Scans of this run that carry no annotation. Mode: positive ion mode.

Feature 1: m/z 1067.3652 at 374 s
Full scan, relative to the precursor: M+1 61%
553.1287, 42
553.1551, 106
553.1782, 85
772.2920, 42
810.2922, 999

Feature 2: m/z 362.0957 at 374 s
60.0851, 111
86.0921, 83
104.1086, 999
105.1118, 407
198.9718, 222
221.0177, 778
280.0924, 297

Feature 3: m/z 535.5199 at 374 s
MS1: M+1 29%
104.1043, 999
104.1115, 500
280.0829, 500

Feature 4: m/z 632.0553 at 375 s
104.1000, 204
104.1072, 340
221.0114, 136
221.0239, 136
258.1035, 68
280.0947, 999
456.0479, 68
456.0869, 68
537.1672, 68

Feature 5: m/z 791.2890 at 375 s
280.1041, 500
534.1978, 999
662.7281, 999
662.7860, 500
663.2310, 500
791.2966, 500

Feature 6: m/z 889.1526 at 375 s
104.1057, 228
280.0947, 76
280.1112, 76
361.1890, 76
537.1769, 152
537.2095, 76
632.0530, 152
632.0884, 76
727.2019, 152
794.2601, 76
794.2918, 228
794.3393, 76
889.1394, 999

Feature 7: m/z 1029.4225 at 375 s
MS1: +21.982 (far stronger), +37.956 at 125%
258.0945, 52
258.1170, 52
515.2009, 999
772.1280, 52
772.2217, 52
772.3037, 839
772.3975, 104
785.1500, 52
785.5399, 52
1025.6450, 52

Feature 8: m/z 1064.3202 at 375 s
515.1945, 98
794.2918, 98
795.3179, 98
807.1912, 293
807.2590, 98
807.2830, 195
1029.3567, 98
1051.3798, 98
1064.3324, 999

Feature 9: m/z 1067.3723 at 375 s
296.0660, 38
553.1650, 115
553.1948, 115
794.2799, 38
810.2722, 999
1052.3870, 38
1064.9651, 38

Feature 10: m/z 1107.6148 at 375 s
796.2851, 125
810.2562, 125
810.3002, 125
1067.3373, 125
1067.3832, 249
1107.6049, 999

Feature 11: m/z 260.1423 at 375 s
60.0830, 90
86.1013, 211
87.1017, 51
104.1086, 999
105.1132, 119
106.1140, 218
125.0064, 130
126.0044, 52
127.0049, 220
166.0654, 45
168.0815, 34
186.0834, 62

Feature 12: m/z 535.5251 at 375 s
104.1100, 999
221.0072, 250
258.1035, 749
259.1113, 999
278.0688, 250
280.1018, 500
452.0595, 250
516.2029, 749

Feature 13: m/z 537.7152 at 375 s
104.1043, 169
221.0177, 186
280.0900, 999
281.0881, 44

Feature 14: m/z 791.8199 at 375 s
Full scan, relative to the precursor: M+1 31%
104.0986, 500
280.0830, 500
515.2073, 500
534.1913, 500
537.1737, 500
537.1932, 500
537.2128, 500
662.7245, 999
663.1985, 500
663.2130, 500
663.2383, 999
663.2709, 500
791.8185, 999

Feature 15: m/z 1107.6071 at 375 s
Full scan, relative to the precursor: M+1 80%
537.2356, 31
795.3337, 63
850.2578, 31
850.3029, 31
1104.0862, 31
1107.6143, 999

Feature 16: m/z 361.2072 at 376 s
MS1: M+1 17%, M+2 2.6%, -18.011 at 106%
104.1072, 999

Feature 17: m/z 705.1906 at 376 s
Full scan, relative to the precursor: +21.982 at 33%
104.1043, 277
221.0177, 139
221.0260, 69
280.0877, 828
296.0636, 374
296.0878, 139
448.0707, 277
448.0826, 139
448.1034, 346
448.1213, 139
537.1770, 208
537.2030, 345
537.2258, 139
705.1804, 999

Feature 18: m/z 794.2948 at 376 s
104.1072, 34
280.0900, 100
537.1900, 853
794.2918, 999

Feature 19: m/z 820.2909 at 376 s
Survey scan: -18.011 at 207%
104.1100, 137
280.0806, 137
537.1542, 135
537.1868, 831
537.2356, 135
545.1401, 68
545.1696, 274
545.2254, 137
563.1645, 137
563.1979, 274
563.2312, 68
794.2324, 135
794.2918, 999
802.3159, 354

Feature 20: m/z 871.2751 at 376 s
104.1043, 119
280.0853, 60
280.0994, 60
537.2063, 179
555.0737, 60
614.1397, 119
614.1815, 179
794.2760, 60
868.5026, 60
871.2711, 999

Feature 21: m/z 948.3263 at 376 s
104.1029, 52
280.0900, 104
280.1088, 52
361.2024, 52
434.1204, 104
515.2073, 104
537.1965, 157
553.1617, 52
691.2342, 999
691.3080, 52
713.1774, 52
794.2997, 400
802.3079, 104
871.2794, 104

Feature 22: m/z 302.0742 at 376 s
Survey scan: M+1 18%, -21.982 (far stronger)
71.0633, 32
84.0419, 32
84.0483, 32
86.1000, 65
100.0779, 32
116.0660, 32
130.0445, 32
143.0794, 32
168.9590, 65
168.9736, 32
198.9679, 999

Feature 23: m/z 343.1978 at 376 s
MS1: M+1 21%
71.0739, 123
86.0974, 999

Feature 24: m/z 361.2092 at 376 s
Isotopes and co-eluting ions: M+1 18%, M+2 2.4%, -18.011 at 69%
104.1058, 999

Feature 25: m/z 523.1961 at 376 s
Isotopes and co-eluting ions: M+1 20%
104.1058, 871
240.0976, 348
248.0777, 174
266.0794, 174
266.0977, 697
280.0972, 348
310.1274, 999
369.1834, 174
464.0897, 174
464.1321, 697

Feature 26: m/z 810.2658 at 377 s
104.1058, 53
237.0005, 32
272.1211, 32
296.0662, 640
361.2186, 42
553.1753, 999
810.2767, 595

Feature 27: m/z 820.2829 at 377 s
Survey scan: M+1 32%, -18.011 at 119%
104.1087, 143
280.0855, 285
280.1090, 143
296.0565, 143
537.1545, 285
545.1797, 571
545.2060, 428
553.1753, 428
563.1482, 285
563.2048, 714
802.2925, 999
802.3323, 710
810.3168, 285
820.2714, 285

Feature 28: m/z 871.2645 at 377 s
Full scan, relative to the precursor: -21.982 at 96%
104.1058, 98
280.0925, 98
361.1972, 33
537.1805, 98
537.2001, 65
539.2115, 33
614.1575, 190
794.3200, 33
871.2675, 999

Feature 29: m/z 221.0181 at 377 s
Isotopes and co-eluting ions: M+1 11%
119.0875, 999

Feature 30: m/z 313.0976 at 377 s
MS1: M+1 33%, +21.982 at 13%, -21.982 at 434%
139.0323, 333
152.0279, 333
166.0437, 666
177.0279, 333
184.0495, 333
206.0708, 333
206.0890, 999
250.0648, 666
268.0635, 333
295.0974, 333

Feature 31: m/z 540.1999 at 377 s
104.1029, 200
104.1115, 200
105.1090, 100
221.0157, 100
222.0196, 100
223.0300, 300
224.0342, 100
258.1104, 100
280.0949, 400
281.1024, 999
282.0904, 628
282.1046, 400
283.0991, 559
522.2069, 200

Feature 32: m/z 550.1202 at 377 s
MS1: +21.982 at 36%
104.1029, 222
112.0457, 89
221.0241, 133
249.0303, 44
258.1127, 302
259.1137, 44
280.0972, 999
281.0953, 44
293.0107, 89
506.1479, 89

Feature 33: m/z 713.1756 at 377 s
104.1087, 139
221.0178, 92
236.9919, 92
280.0855, 284
280.1137, 92
296.0614, 92
296.0904, 46
361.1999, 139
361.2159, 139
456.0602, 184
456.0932, 269
537.1903, 185
537.2196, 92
713.1703, 999

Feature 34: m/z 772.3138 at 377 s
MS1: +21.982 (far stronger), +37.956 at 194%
104.0972, 34
257.3208, 34
258.0969, 135
361.1866, 34
361.2026, 34
515.2044, 999
537.1871, 68
537.2066, 34
772.3159, 68

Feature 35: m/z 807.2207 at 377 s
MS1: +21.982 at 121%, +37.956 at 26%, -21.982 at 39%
104.1087, 231
221.0074, 77
280.0855, 154
280.0972, 154
296.0638, 77
377.0959, 77
506.1162, 77
537.1642, 231
537.1838, 154
537.2131, 154
550.1224, 308
763.1931, 154
763.2592, 154
807.2156, 999

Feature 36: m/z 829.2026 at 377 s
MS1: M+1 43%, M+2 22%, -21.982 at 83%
104.1015, 29
104.1144, 59
258.1014, 29
272.1281, 29
280.0784, 88
280.1067, 88
537.1903, 88
537.2131, 88
572.0803, 88
572.0938, 118
572.1172, 146
770.1149, 29
829.1940, 999

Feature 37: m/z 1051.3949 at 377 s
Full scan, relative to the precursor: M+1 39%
104.1058, 42
537.1708, 42
537.1935, 42
794.2883, 999
1048.1024, 42

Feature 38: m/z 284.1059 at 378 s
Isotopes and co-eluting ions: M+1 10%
57.0304, 36
60.0775, 71
71.0680, 71
86.1000, 999
100.0272, 107
101.0360, 178
104.1043, 71
125.0001, 950
166.0617, 486
184.0742, 142
207.0279, 178
236.0883, 107
266.0861, 333
266.1067, 185

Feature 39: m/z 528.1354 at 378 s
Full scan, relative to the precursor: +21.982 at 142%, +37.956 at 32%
103.7948, 62
104.1043, 156
104.8368, 31
221.0197, 169
280.0923, 999

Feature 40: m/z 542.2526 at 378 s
104.1043, 203
258.1147, 999
280.0876, 122
280.1017, 41
284.0809, 41
293.0176, 41
311.1253, 41
357.0587, 41
377.0793, 41
465.1131, 41

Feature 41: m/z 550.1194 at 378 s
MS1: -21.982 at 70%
104.1100, 283
184.0704, 36
198.9717, 36
221.0176, 142
221.0281, 71
249.0324, 36
258.0989, 177
280.0876, 999
377.1093, 71
506.1222, 36

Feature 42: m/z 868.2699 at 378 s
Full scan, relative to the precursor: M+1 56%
104.1029, 333
258.1034, 333
280.0853, 333
537.1866, 999
537.2062, 333
545.1597, 333
553.1517, 333
611.0824, 333
611.1102, 333
611.1693, 999
611.2075, 333
611.2283, 333

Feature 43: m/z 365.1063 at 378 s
104.1057, 400
108.0553, 200
136.0772, 200
200.0594, 400
203.0439, 200
221.0155, 999
280.0947, 200

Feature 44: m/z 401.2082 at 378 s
70.0587, 250
102.0499, 250
112.0337, 250
112.0858, 250
115.0810, 500
140.0797, 500
158.0924, 250
226.1127, 250
255.1208, 250
286.1523, 999
304.1503, 250
383.1889, 250
401.2042, 749

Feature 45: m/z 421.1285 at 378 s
86.0960, 84
104.1086, 606
198.9757, 335
221.0197, 730
280.0947, 999
377.0956, 84

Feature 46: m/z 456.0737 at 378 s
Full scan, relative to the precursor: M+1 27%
86.0934, 133
104.1086, 333
164.0218, 67
164.0362, 133
221.0114, 385
280.0970, 999
281.0880, 67
314.9890, 67

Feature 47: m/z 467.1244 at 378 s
104.1057, 303
164.0218, 101
221.0135, 532
221.0239, 404
280.0876, 999
287.0683, 202
335.0947, 202
408.0758, 101

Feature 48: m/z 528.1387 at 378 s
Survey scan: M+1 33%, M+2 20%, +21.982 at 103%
104.1029, 69
221.0155, 69
258.1034, 34
280.0923, 999

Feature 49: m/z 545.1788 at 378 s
86.0882, 113
104.1100, 226
280.0876, 451
296.0636, 226
297.0630, 226
382.9908, 113
427.0348, 999
486.0918, 564
545.1859, 226

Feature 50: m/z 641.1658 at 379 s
104.1086, 270
280.0923, 360
324.9907, 180
369.1696, 90
383.0734, 90
384.0751, 999
384.1054, 178
486.0948, 180
486.1165, 270
486.1382, 90
544.1660, 90
545.1564, 447
545.1924, 447
545.2089, 357

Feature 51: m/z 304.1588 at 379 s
70.0600, 333
102.0571, 333
112.0844, 333
130.0542, 999
130.0958, 333
158.0907, 333
175.1167, 333
177.0130, 333

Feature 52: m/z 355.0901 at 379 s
58.0655, 749
73.0445, 250
97.0299, 999
136.0642, 749
174.0027, 250
174.0176, 250
226.0326, 749
226.0453, 999
250.0914, 749
250.1070, 500
266.9879, 250
292.0685, 250
310.0631, 500
319.0550, 250

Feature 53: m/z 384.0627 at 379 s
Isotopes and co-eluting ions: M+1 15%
126.0913, 44
265.1107, 44
324.9935, 999

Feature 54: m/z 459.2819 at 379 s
130.0894, 999
189.1748, 999
280.0996, 999

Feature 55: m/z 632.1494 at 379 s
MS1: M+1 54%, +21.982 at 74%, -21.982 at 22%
104.1087, 87
176.0589, 44
176.0719, 44
177.0186, 44
217.0663, 44
235.0295, 87
258.1149, 240
280.0408, 87
280.0831, 131
295.0805, 131
297.0971, 87
298.0474, 718
375.2018, 131
473.1150, 999

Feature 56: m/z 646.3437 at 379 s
70.0623, 90
169.1271, 90
197.1189, 181
254.1568, 90
280.0878, 90
280.1020, 90
296.0590, 90
296.0735, 90
422.2341, 181
435.7354, 181
491.0618, 181
491.0992, 362
548.2815, 271
646.3352, 999

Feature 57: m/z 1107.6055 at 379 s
280.0973, 35
1104.1615, 69
1107.6008, 999

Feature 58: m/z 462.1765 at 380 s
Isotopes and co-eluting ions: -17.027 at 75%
73.0301, 500
97.0257, 999
104.1044, 999
115.0343, 999
115.0434, 999
133.0471, 999
145.0511, 999
211.0447, 500
229.0659, 500
241.0828, 500
259.0708, 500
341.0271, 999
377.0522, 500
462.1784, 999

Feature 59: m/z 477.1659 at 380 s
86.0935, 43
104.1072, 311
221.0157, 478
280.0949, 999

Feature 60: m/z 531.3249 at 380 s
104.1001, 164
221.0136, 164
258.1036, 328
280.0949, 492
351.0331, 164
460.2953, 164
461.2484, 164
461.2666, 164
500.2690, 328
500.3067, 328
531.3276, 999

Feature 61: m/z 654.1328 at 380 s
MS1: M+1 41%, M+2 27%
104.1044, 81
280.0761, 161
280.0949, 403
280.1137, 81
296.0710, 81
320.0347, 161
320.0472, 81
346.0251, 81
495.0902, 161
576.1409, 322
576.1578, 242
610.1314, 322
610.1870, 161
654.1252, 999

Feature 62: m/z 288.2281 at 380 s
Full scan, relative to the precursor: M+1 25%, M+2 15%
70.0681, 333
72.0808, 999
84.0753, 333
84.0881, 666
86.0908, 333
110.0686, 333
130.0780, 333
130.0892, 999
144.1351, 333
154.9927, 333
158.0764, 333
175.1127, 333
189.1591, 999
288.2288, 999

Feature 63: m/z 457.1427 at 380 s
86.0947, 97
104.1085, 368
198.9736, 97
200.0355, 161
200.0514, 129
221.0175, 683
280.0922, 999
281.1067, 32
288.0522, 64

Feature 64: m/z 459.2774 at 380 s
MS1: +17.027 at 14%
130.0892, 137
189.1591, 137
219.0249, 137
245.1138, 69
279.0302, 206
279.0419, 206
280.0898, 69
282.0853, 69
282.1018, 137
377.0791, 69
399.0733, 69
459.2792, 999

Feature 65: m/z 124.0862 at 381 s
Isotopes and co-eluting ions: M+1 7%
42.0325, 500
56.0477, 500
81.0417, 500
81.0493, 999
82.0543, 999
83.0617, 999
96.0674, 500

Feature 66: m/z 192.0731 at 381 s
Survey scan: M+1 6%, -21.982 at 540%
58.9911, 500
86.9862, 999
86.9941, 500
88.0326, 500
100.0201, 999
100.0693, 500

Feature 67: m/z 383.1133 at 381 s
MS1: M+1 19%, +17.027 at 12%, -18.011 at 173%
184.0093, 68
184.0207, 51
203.0518, 999
255.0960, 68
278.0663, 34

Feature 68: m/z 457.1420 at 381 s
86.0986, 87
104.1114, 390
198.9736, 87
200.0375, 116
203.0618, 58
221.0196, 680
279.2391, 58
280.0945, 999
288.0642, 87

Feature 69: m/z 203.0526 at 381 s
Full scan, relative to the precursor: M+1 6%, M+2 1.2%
58.9932, 666
70.0634, 999
70.0705, 666
72.0761, 333
86.9863, 333
100.0216, 999
116.0144, 666
116.0190, 333
124.0811, 333
157.0622, 333
158.1242, 333

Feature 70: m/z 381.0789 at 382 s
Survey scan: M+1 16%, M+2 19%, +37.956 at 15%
104.1000, 200
104.1071, 200
152.9857, 200
165.9820, 200
168.0049, 400
180.0036, 400
180.0168, 200
182.0228, 999
221.0072, 200
221.0343, 400
264.0681, 200
276.0642, 200
291.0868, 400
320.0645, 200

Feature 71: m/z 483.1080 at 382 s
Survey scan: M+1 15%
104.1071, 999
221.0176, 500
236.9938, 500
280.0852, 999
280.1040, 500
284.1709, 250
296.0538, 500
296.0780, 749
467.1214, 250
467.1487, 500

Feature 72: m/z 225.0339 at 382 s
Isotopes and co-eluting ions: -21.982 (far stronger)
62.9751, 999
62.9851, 999
104.9922, 999
207.0158, 999

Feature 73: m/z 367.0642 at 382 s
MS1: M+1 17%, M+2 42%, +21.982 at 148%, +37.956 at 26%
138.9825, 62
150.9779, 94
165.9911, 62
166.9956, 94
168.0049, 999
178.9870, 62
233.0279, 62
250.0534, 125
250.0712, 62
260.0463, 62
262.0533, 94
262.0692, 94
277.0597, 62
277.0854, 62

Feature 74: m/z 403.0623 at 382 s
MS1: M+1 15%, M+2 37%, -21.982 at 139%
117.0460, 51
168.0031, 101
189.9872, 101
201.9800, 101
204.0021, 101
233.9835, 310
236.0019, 696
247.9890, 253
249.2541, 101
250.0134, 999
251.0009, 203
265.0212, 101
342.0578, 101
359.0609, 101

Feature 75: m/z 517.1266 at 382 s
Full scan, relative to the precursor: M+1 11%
86.0908, 46
104.1086, 238
221.0197, 194
279.2322, 31
280.0899, 999

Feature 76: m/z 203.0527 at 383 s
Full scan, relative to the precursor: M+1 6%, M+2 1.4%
46.0622, 333
57.0389, 333
58.0687, 333
58.9943, 333
70.0622, 666
70.0658, 999
71.0561, 333
72.0749, 333
84.0431, 333
84.0817, 666
88.0827, 333
100.0160, 333
102.0556, 333
116.0129, 333

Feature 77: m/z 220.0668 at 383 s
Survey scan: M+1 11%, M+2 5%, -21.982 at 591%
41.0390, 500
84.0405, 500
128.0586, 500
177.0502, 500
205.1518, 999

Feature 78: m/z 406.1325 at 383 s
96.0536, 666
162.1160, 333
203.0619, 333
208.0624, 333
226.0768, 666
228.1118, 333
238.9882, 333
244.0766, 666
249.9934, 333
252.9952, 666
305.0798, 666
365.1012, 666
388.1118, 999
388.1340, 999

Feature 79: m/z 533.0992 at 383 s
86.0986, 56
104.1100, 451
221.0301, 224
236.9787, 168
236.9938, 543
260.0372, 56
280.0946, 746
296.0297, 55
296.0587, 999
446.2787, 56
503.1642, 56

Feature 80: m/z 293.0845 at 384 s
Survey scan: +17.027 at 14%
70.0658, 333
120.0031, 333
203.0339, 333
293.0801, 999

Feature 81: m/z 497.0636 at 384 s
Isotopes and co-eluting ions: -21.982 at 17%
167.9812, 69
198.9757, 178
260.0236, 999
435.9932, 37
436.0108, 37
436.0431, 37

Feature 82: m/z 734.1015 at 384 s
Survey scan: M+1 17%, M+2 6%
260.0214, 42
435.9961, 14
497.0677, 344
673.0378, 27
673.0743, 19
734.0995, 999

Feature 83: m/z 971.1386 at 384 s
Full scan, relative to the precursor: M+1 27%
497.0646, 7
734.1072, 28
968.1104, 6
971.1427, 999

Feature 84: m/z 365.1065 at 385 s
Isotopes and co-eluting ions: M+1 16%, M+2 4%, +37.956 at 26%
150.0485, 999
185.0380, 400
188.0435, 400
189.1183, 400
200.0532, 600
203.0477, 800
238.0699, 600
275.0678, 400
305.0770, 999
305.0991, 600
320.1170, 400
320.1346, 600
347.0734, 600
347.0995, 600

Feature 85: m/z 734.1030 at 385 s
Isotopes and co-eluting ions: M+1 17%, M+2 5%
198.9695, 9
260.0233, 47
436.0103, 9
436.0367, 7
497.0703, 224
673.0590, 25
731.8389, 8
734.1102, 999

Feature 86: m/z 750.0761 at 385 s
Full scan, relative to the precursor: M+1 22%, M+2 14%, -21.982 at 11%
214.9593, 18
260.0233, 29
276.0008, 90
436.0103, 12
436.0455, 12
451.9901, 12
497.0202, 23
497.0703, 169
513.0304, 254
535.0938, 12
689.0182, 41
734.0949, 24
734.1254, 29
750.0804, 999

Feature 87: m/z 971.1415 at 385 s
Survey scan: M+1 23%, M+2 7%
734.0949, 29
971.1373, 999

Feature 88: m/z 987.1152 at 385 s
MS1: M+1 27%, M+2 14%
734.1102, 33
750.0766, 23
971.1460, 10
987.1117, 999

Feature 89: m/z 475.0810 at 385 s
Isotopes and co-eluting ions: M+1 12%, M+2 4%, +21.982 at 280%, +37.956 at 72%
167.9847, 109
185.9873, 30
198.9754, 226
260.0233, 999

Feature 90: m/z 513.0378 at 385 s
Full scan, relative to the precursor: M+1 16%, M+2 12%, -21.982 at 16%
183.9596, 31
214.9490, 115
260.0052, 46
260.0347, 155
276.0055, 999
451.9632, 31

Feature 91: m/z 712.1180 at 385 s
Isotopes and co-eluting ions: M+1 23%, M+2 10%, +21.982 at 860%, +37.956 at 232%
238.0352, 52
238.0547, 53
260.0211, 59
436.0162, 35
497.0735, 999
651.0367, 35
651.0510, 35

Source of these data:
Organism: Homo sapiens
Instrument: ABI Sciex 6600 TripleTOF
Material: Cultured cells
Strain: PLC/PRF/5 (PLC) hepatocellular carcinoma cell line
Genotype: circLARP2 knockout
Run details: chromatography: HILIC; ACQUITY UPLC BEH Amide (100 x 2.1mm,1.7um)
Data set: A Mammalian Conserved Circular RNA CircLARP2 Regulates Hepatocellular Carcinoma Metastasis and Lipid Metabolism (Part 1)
